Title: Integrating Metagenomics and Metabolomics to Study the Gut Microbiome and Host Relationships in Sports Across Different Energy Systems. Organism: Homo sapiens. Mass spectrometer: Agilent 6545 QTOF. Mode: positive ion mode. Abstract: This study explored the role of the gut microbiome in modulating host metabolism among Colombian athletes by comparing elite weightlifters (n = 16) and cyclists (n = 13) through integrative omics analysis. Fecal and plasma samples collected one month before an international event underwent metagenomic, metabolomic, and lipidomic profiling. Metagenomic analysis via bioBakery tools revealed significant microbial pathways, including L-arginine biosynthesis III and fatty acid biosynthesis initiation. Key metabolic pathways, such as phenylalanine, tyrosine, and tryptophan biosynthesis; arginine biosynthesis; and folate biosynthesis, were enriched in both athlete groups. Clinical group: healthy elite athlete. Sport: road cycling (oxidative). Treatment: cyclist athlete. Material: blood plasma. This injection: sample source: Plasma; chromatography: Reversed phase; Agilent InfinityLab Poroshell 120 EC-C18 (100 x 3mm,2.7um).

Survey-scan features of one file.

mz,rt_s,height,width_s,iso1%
686.441,1012,4.8e3,25,-
608.394,1012,2.7e3,28,-
721.506,1012,2.0e3,10,-
299.351,1013,6.5e3,122,-
620.495,1013,4.5e3,7,-
637.502,1013,3.9e3,9,-
718.534,1013,3.5e3,226,-
615.519,1013,2.7e3,6,-
858.496,1014,8.2e3,83,-
465.392,1014,7.5e3,4,-
709.516,1014,5.4e3,23,-
594.482,1014,4.7e3,17,-
586.453,1014,4.5e3,62,-
701.411,1014,4.4e3,25,-
775.603,1014,4.0e3,188,-
852.254,1014,3.5e3,8,59
671.468,1014,3.2e3,12,-
263.238,1014,2.7e3,35,-
97.101,1014,2.4e3,19,-
792.664,1014,2.3e3,13,-
283.263,1014,2.3e3,9,-
299.259,1014,2.3e3,7,-
635.483,1014,2.0e3,8,-
866.529,1014,1.7e3,15,-
551.467,1015,3.8e3,8,-
672.527,1015,3.2e3,11,-
298.364,1015,3.2e3,7,-
998.289,1015,3.1e3,40,92
454.375,1015,3.0e3,149,-
590.451,1015,2.5e3,8,-
866.501,1015,2.4e3,28,-
672.473,1015,2.2e3,8,-
277.216,1015,1.9e3,8,-
796.730,1015,1.8e3,11,-
896.452,1016,4.7e3,99,-
102.092,1016,3.3e3,21,-
738.574,1016,3.2e3,21,-
716.557,1016,3.2e3,44,-
933.512,1016,2.3e3,16,-
59.049,1016,2.3e3,13,-
857.586,1016,2.1e3,17,-
953.705,1016,1.7e3,13,-
850.559,1016,1.7e3,9,-
607.392,1017,6.0e3,25,-
588.520,1017,3.3e3,5,-
233.154,1017,2.7e3,7,-
765.590,1017,2.6e3,11,-
702.414,1017,2.3e3,13,-
587.448,1017,1.9e3,15,-
1046.790,1017,1.8e3,15,-
726.571,1018,7.7e3,7,-
586.452,1018,4.6e3,53,46
1078.302,1018,3.3e3,70,-
563.430,1018,3.2e3,15,-
507.428,1018,3.1e3,4,-
402.358,1018,3.0e3,36,-
898.462,1018,2.9e3,96,-
1081.307,1018,2.8e3,84,-
802.587,1018,2.4e3,5,-
710.521,1018,2.4e3,8,-
753.567,1018,2.3e3,7,-
791.624,1018,2.2e3,25,-
571.431,1018,2.1e3,11,-
569.418,1019,6.9e3,4,-
98.984,1019,6.0e3,10,-
798.611,1019,5.5e3,9,-
463.400,1019,5.3e3,5,-
435.355,1019,2.2e3,5,-
1058.792,1019,2.2e3,81,-
968.381,1019,2.0e3,11,-
436.400,1020,7.2e3,5,-
456.348,1020,4.5e3,4,-
688.501,1020,3.6e3,4,-
694.548,1020,3.0e3,16,-
694.498,1020,2.4e3,21,-
458.348,1020,2.2e3,19,-
910.520,1020,2.2e3,77,-
304.334,1020,1.6e3,13,-
333.335,1021,3.8e3,134,-
949.470,1021,3.6e3,78,-
897.455,1021,3.1e3,95,-
886.525,1021,2.9e3,61,-
752.522,1021,2.7e3,14,-
575.502,1021,2.3e3,7,-
862.628,1022,8.9e3,8,61
177.055,1022,6.7e3,13,-
859.499,1022,5.3e3,89,-
861.508,1022,3.1e3,130,-
620.492,1022,2.7e3,15,-
163.112,1022,2.5e3,18,-
719.543,1022,1.9e3,8,-
338.378,1023,4.1e3,13,-
107.049,1023,3.9e3,15,-
431.353,1023,3.8e3,11,-
884.609,1023,3.4e3,8,-
149.059,1023,3.0e3,23,-
279.093,1023,2.5e3,50,-
321.316,1023,2.0e3,8,-
769.715,1023,2.0e3,15,-
659.409,1023,1.7e3,7,-
633.452,1024,8.1e3,11,-
435.349,1024,7.9e3,6,-
405.374,1024,5.2e3,9,-
391.358,1024,5.0e3,9,-
774.639,1024,3.2e3,7,-
541.367,1024,3.0e3,12,-
804.606,1024,3.0e3,12,-
695.508,1024,2.7e3,17,-
95.086,1024,2.7e3,22,-
298.381,1024,2.4e3,81,-
123.117,1024,2.1e3,27,-
338.394,1024,2.0e3,10,-
614.182,1025,4.0e3,17,-
855.704,1025,2.6e3,190,-
613.521,1025,2.1e3,18,-
295.106,1026,6.0e3,7,-
606.244,1026,3.6e3,5,-
537.414,1027,3.7e3,4,-
605.235,1027,3.7e3,4,-
696.615,1027,3.1e3,5,-
577.127,1027,2.9e3,19,-
722.535,1028,2.3e3,9,-
797.615,1029,8.4e3,12,-
221.085,1029,8.0e3,47,26
462.416,1029,7.5e3,5,-
299.351,1029,6.2e3,46,-
445.389,1029,5.9e3,5,-
489.415,1029,4.0e3,5,-
859.604,1029,3.3e3,22,-
580.435,1029,3.2e3,31,-
773.654,1029,2.8e3,8,-
723.541,1029,2.1e3,14,-
503.409,1029,2.0e3,12,-
212.238,1029,1.8e3,9,-
505.426,1030,8.5e3,6,-
553.483,1030,8.3e3,6,36
557.458,1030,8.2e3,7,-
789.562,1030,8.1e3,8,-
1077.305,1030,6.7e3,69,-
751.569,1030,4.9e3,9,-
545.419,1030,4.7e3,7,-
401.363,1030,4.5e3,5,-
535.473,1030,4.4e3,7,-
297.243,1030,4.2e3,16,-
900.803,1030,3.6e3,35,-
589.445,1030,3.2e3,52,-
600.469,1030,3.1e3,45,-
826.553,1030,2.9e3,5,-
402.359,1030,2.7e3,50,-
823.605,1030,2.5e3,7,-
184.087,1030,2.5e3,38,-
467.373,1030,2.4e3,6,-
857.586,1030,2.4e3,8,-
720.589,1030,2.3e3,30,-
420.320,1030,2.2e3,5,-
844.527,1030,2.2e3,4,-
849.558,1030,2.2e3,6,-
868.513,1030,1.9e3,17,-
541.454,1030,1.9e3,6,-
712.607,1030,1.8e3,17,-
597.450,1031,8.8e3,10,48
565.404,1031,6.7e3,8,-
888.804,1031,5.1e3,51,-
948.468,1031,5.0e3,84,-
149.045,1031,4.6e3,45,-
599.464,1031,4.3e3,20,-
814.576,1031,3.9e3,9,62
834.653,1031,3.8e3,6,-
767.656,1031,3.6e3,41,-
711.542,1031,3.6e3,13,-
564.398,1031,3.5e3,13,-
778.575,1031,3.2e3,34,-
102.092,1031,3.1e3,8,-
271.320,1031,3.0e3,130,-
828.607,1031,3.0e3,30,-
822.755,1031,2.8e3,63,-
950.478,1031,2.8e3,55,-
543.400,1031,2.8e3,12,-
726.624,1031,2.6e3,66,-
792.670,1031,2.5e3,39,-
592.494,1031,2.3e3,6,-
800.543,1031,2.2e3,28,-
565.445,1031,2.1e3,6,-
631.483,1031,2.0e3,26,-
778.693,1031,1.9e3,20,-
928.475,1031,1.8e3,8,-
840.486,1032,4.2e3,97,-
833.642,1032,3.7e3,16,-
613.443,1032,3.2e3,12,-
752.521,1032,2.7e3,7,-
538.540,1032,2.6e3,17,-
878.481,1032,2.1e3,36,-
874.786,1032,1.8e3,6,-
731.663,1032,1.7e3,10,-
393.321,1032,1.7e3,9,-
1056.297,1033,6.1e3,62,68
907.496,1033,4.4e3,73,-
743.194,1033,3.8e3,53,66
327.382,1033,3.4e3,105,-
848.771,1033,3.2e3,52,-
